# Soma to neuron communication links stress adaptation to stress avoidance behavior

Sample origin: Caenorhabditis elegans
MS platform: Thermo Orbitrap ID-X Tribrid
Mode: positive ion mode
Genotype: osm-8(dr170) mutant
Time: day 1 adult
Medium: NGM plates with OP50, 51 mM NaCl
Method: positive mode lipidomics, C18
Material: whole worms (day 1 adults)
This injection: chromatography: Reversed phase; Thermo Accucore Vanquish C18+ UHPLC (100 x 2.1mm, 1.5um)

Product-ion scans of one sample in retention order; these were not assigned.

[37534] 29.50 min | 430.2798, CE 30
idx|Mass|Abund
1|60.9802|397
2|80.6643|443
3|88.1122|999
4|102.1274|394
5|117.8266|445
6|127.5320|385
7|142.7922|408
8|240.5086|398

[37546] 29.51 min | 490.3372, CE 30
idx|Mass|Abund
1|59.0605|502
2|88.1119|999
3|130.9675|418
4|451.1089|357

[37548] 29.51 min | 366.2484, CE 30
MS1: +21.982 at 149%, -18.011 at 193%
idx|Mass|Abund
1|81.8747|739
2|175.7968|871
3|265.1381|999
4|273.2077|816

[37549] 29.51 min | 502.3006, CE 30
idx|Mass|Abund
1|75.8837|414
2|88.1120|999
3|90.2240|425
4|114.5574|362
5|138.6429|375

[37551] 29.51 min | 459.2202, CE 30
idx|Mass|Abund
1|52.0859|615
2|59.0603|999
3|72.1425|734
4|95.3036|650
5|98.5003|649
6|107.4375|684
7|162.2115|720
8|287.8053|738

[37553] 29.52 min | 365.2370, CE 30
idx|Mass|Abund
1|59.0603|999
2|226.8127|709
3|258.9656|754
4|305.6933|809

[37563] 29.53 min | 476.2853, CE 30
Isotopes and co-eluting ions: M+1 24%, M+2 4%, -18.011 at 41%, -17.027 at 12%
idx|Mass|Abund
1|53.2623|966
2|56.8677|903
3|98.5235|862
4|295.9399|999
5|450.1816|965

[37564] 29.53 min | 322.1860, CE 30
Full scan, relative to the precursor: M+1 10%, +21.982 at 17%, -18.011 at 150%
idx|Mass|Abund
1|51.6216|804
2|55.5621|950
3|63.4093|999
4|69.0923|892
5|73.1038|808
6|109.3268|814
7|156.0249|994
8|163.3521|799
9|230.4866|911
10|272.3600|830

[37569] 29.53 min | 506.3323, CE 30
idx|Mass|Abund
1|88.1121|999
2|99.0446|401
3|163.0506|354
4|294.7585|362
5|311.9384|345
6|353.2734|313

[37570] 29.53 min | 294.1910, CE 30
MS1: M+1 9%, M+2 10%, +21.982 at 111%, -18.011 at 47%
idx|Mass|Abund
1|100.5006|999
2|133.0668|961
3|149.2263|979
4|155.1879|938

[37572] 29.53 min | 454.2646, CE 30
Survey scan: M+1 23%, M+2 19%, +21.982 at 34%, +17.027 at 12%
idx|Mass|Abund
1|61.6593|999
2|84.2787|762
3|143.2030|990
4|304.8795|997

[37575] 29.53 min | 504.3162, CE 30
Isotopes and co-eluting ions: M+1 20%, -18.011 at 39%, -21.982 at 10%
idx|Mass|Abund
1|59.0603|554
2|88.1120|999
3|102.2506|436
4|108.3643|384
5|142.8084|415
6|184.5772|395
7|253.7985|447

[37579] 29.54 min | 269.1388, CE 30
idx|Mass|Abund
1|59.8562|809
2|64.1957|799
3|67.9411|827
4|115.7106|923
5|165.0901|999
6|190.9722|815

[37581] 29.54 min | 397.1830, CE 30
idx|Mass|Abund
1|59.2719|894
2|96.9188|927
3|123.7680|876
4|175.3953|999
5|256.9214|933
6|342.0149|818

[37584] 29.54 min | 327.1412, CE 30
idx|Mass|Abund
1|69.0778|859
2|85.3849|999
3|123.0802|892
4|178.6440|891
5|183.2234|796

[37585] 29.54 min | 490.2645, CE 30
idx|Mass|Abund
1|88.1122|999
2|99.0438|470
3|116.9989|370
4|123.0800|473

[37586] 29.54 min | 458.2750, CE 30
idx|Mass|Abund
1|59.4561|903
2|88.1122|999
3|280.1986|978

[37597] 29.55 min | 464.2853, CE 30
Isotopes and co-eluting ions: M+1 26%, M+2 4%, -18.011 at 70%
idx|Mass|Abund
1|76.9578|747
2|99.0437|999
3|101.0591|936
4|419.4957|710
5|459.1028|710

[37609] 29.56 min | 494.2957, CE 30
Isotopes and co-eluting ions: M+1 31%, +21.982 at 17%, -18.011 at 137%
idx|Mass|Abund
1|66.2191|923
2|68.3781|766
3|96.2037|892
4|182.7593|846
5|216.4967|934
6|237.0792|999
7|238.7289|834

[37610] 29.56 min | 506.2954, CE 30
idx|Mass|Abund
1|59.0601|414
2|83.0085|341
3|88.1119|999
4|97.0648|662
5|99.0439|561
6|113.0591|384
7|115.0756|357
8|123.0801|391
9|428.7326|353

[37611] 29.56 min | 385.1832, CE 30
idx|Mass|Abund
1|97.0647|996
2|109.0650|999
3|114.0880|532
4|132.8488|565
5|279.2830|520

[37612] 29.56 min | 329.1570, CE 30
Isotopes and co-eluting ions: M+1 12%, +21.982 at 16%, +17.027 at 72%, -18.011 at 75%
idx|Mass|Abund
1|50.3797|602
2|63.6229|572
3|168.7805|592
4|197.0764|682
5|202.4659|566
6|208.4542|593
7|291.0958|530
8|329.1567|999

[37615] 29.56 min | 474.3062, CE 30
idx|Mass|Abund
1|63.0635|318
2|74.0966|315
3|88.1120|999
4|102.1276|381
5|395.4064|306
6|468.4268|336
7|468.5179|354

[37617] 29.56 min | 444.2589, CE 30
idx|Mass|Abund
1|51.7973|325
2|58.8409|318
3|72.6541|305
4|83.4434|325
5|88.1119|999
6|154.7294|311
7|158.6509|331
8|165.4646|351
9|216.3791|348
10|264.5213|346
11|361.3052|318
12|397.8131|338

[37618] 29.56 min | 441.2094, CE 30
idx|Mass|Abund
1|59.0604|999
2|182.2195|854
3|235.7539|804
4|296.8484|925

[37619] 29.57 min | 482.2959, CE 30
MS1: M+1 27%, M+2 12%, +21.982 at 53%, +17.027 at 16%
idx|Mass|Abund
1|52.9627|943
2|61.5054|895
3|98.9489|851
4|123.0810|999

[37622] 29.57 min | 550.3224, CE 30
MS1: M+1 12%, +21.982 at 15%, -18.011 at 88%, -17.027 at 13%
idx|Mass|Abund
1|60.8490|806
2|67.3503|910
3|75.5762|755
4|87.7855|745
5|102.4492|754
6|113.4427|826
7|156.7206|818
8|158.6606|833
9|187.9501|999
10|291.1441|830

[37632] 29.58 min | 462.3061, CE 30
idx|Mass|Abund
1|59.0605|443
2|88.1119|999
3|97.0647|678
4|99.0439|662
5|115.0746|466

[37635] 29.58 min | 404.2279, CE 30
idx|Mass|Abund
1|74.0962|579
2|88.0945|380
3|88.1121|999
4|97.0648|618
5|99.0443|542
6|107.8664|369
7|123.0802|484
8|180.8586|368
9|223.0950|394
10|240.9974|397

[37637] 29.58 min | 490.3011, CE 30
idx|Mass|Abund
1|59.0603|649
2|88.1120|999
3|97.0644|417
4|99.0440|546
5|113.0597|505
6|123.0804|671
7|354.8814|425
8|392.3574|389

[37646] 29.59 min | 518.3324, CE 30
idx|Mass|Abund
1|61.1140|717
2|88.1121|999
3|98.5047|585
4|99.0438|753
5|119.9696|537
6|178.5747|510
7|188.5587|575
8|306.4838|573

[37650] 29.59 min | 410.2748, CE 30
idx|Mass|Abund
1|88.1111|713
2|97.0648|999
3|127.1274|761
4|184.8817|761

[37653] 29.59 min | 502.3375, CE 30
idx|Mass|Abund
1|69.3993|606
2|88.1118|999
3|100.7433|673
4|109.4631|577
5|220.4209|619
6|476.7421|628

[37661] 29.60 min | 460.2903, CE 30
idx|Mass|Abund
1|74.0959|841
2|83.8777|661
3|88.1120|739
4|102.1277|857
5|119.0856|999

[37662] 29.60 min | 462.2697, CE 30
idx|Mass|Abund
1|88.1120|842
2|97.0648|999
3|99.0437|731
4|99.0797|515
5|139.0751|670
6|186.1555|487
7|349.7596|456
8|436.2353|499
9|438.4850|537

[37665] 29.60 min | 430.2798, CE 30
idx|Mass|Abund
1|59.5648|277
2|59.8806|292
3|79.8214|311
4|88.1121|999
5|244.3331|334
6|388.3851|293

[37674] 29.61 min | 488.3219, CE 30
idx|Mass|Abund
1|59.0605|779
2|67.2316|777
3|74.3964|650
4|88.1119|999
5|88.5476|658
6|92.7334|604
7|101.3771|640
8|134.5565|819
9|146.7312|679
10|460.8765|657

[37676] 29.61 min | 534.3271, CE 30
idx|Mass|Abund
1|97.0646|999
2|133.0042|844
3|144.9467|890
4|145.9747|885

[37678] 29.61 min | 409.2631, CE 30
idx|Mass|Abund
1|71.3743|934
2|147.3772|999
3|400.5259|827

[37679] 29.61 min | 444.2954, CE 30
idx|Mass|Abund
1|50.3640|517
2|88.1120|999
3|116.2241|538
4|374.1527|470

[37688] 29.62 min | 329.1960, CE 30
idx|Mass|Abund
1|69.0492|937
2|88.0224|999
3|183.0628|930

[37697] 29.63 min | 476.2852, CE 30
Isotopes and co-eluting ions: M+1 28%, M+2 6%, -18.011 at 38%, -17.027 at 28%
idx|Mass|Abund
1|59.0602|518
2|74.0965|999
3|88.1119|721
4|99.0449|484
5|102.1276|473
6|113.0600|490
7|337.3933|525

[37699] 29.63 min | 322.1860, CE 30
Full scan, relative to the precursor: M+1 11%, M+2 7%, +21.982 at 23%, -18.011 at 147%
idx|Mass|Abund
1|53.0144|999
2|65.5559|983
3|119.1464|990

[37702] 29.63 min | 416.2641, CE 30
idx|Mass|Abund
1|74.0962|508
2|88.1121|999
3|123.0810|482
4|146.9944|385
5|169.0857|486

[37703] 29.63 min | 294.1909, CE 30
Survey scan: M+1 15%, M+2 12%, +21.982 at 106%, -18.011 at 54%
idx|Mass|Abund
1|54.9485|994
2|56.1977|958
3|56.4340|849
4|65.6717|902
5|92.4737|892
6|100.4156|877
7|200.6084|999

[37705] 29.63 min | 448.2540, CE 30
idx|Mass|Abund
1|78.9360|178
2|88.1119|999
3|99.0440|405
4|123.0812|156

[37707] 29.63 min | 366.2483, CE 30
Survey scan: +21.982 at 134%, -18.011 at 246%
idx|Mass|Abund
1|53.0791|901
2|69.9385|913
3|135.7181|928
4|328.2918|999

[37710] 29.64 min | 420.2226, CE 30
idx|Mass|Abund
1|74.0965|656
2|94.8952|410
3|97.0648|999
4|99.0440|794
5|113.0189|422
6|228.1764|429
7|302.8833|393

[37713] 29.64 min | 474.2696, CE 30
idx|Mass|Abund
1|59.0379|347
2|74.0965|593
3|78.0133|355
4|88.1123|999
5|188.7988|313
6|258.0558|393
7|411.7325|366

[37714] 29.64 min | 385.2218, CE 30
idx|Mass|Abund
1|73.9012|528
2|88.1123|622
3|97.0648|999
4|109.0647|763
5|210.8879|600
6|260.1421|628

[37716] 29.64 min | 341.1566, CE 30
idx|Mass|Abund
1|87.6761|630
2|88.8890|586
3|169.0877|651
4|307.6198|574
5|341.1567|999

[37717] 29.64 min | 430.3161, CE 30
idx|Mass|Abund
1|55.4873|339
2|76.9150|394
3|88.1121|999
4|99.8252|392
5|124.2481|369
6|192.6217|364

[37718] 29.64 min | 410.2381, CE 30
idx|Mass|Abund
1|123.0812|893
2|123.3617|928
3|239.8028|878
4|263.9122|999

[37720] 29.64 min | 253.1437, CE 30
idx|Mass|Abund
1|65.4645|777
2|156.8946|907
3|195.1003|999

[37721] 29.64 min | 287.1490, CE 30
idx|Mass|Abund
1|56.2793|907
2|59.3377|851
3|79.7298|999
4|133.5619|912
5|151.9844|799
6|190.0674|911
7|266.4062|866

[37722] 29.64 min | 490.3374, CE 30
idx|Mass|Abund
1|59.0600|515
2|74.0967|520
3|88.1120|999
4|97.0648|429
5|113.0595|436
6|138.8667|403
7|204.8736|420

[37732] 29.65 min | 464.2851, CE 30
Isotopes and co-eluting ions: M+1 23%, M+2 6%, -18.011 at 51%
idx|Mass|Abund
1|53.0428|566
2|99.0438|999
3|148.1951|502
4|186.1061|502
5|207.0912|515
6|449.6934|550

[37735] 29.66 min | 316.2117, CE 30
idx|Mass|Abund
1|88.1116|785
2|111.0434|999
3|111.0808|675
4|193.1228|645
5|316.2087|646

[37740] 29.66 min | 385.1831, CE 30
idx|Mass|Abund
1|50.8173|549
2|97.0649|782
3|97.2935|486
4|109.0650|999

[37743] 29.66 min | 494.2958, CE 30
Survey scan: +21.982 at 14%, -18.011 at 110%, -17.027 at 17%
idx|Mass|Abund
1|54.9242|733
2|66.5288|780
3|74.0960|903
4|93.8217|870
5|99.0439|999
6|130.7975|795

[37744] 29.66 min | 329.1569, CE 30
idx|Mass|Abund
1|79.0592|433
2|211.5890|483
3|222.1573|517
4|329.1573|999

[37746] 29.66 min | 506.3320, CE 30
idx|Mass|Abund
1|59.0605|518
2|88.1120|999
3|97.0645|606
4|99.0443|374
5|109.8839|312
6|122.0818|332
7|310.8728|305
8|384.3775|316
9|419.2884|271

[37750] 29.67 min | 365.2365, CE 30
idx|Mass|Abund
1|106.5660|915
2|162.0468|999
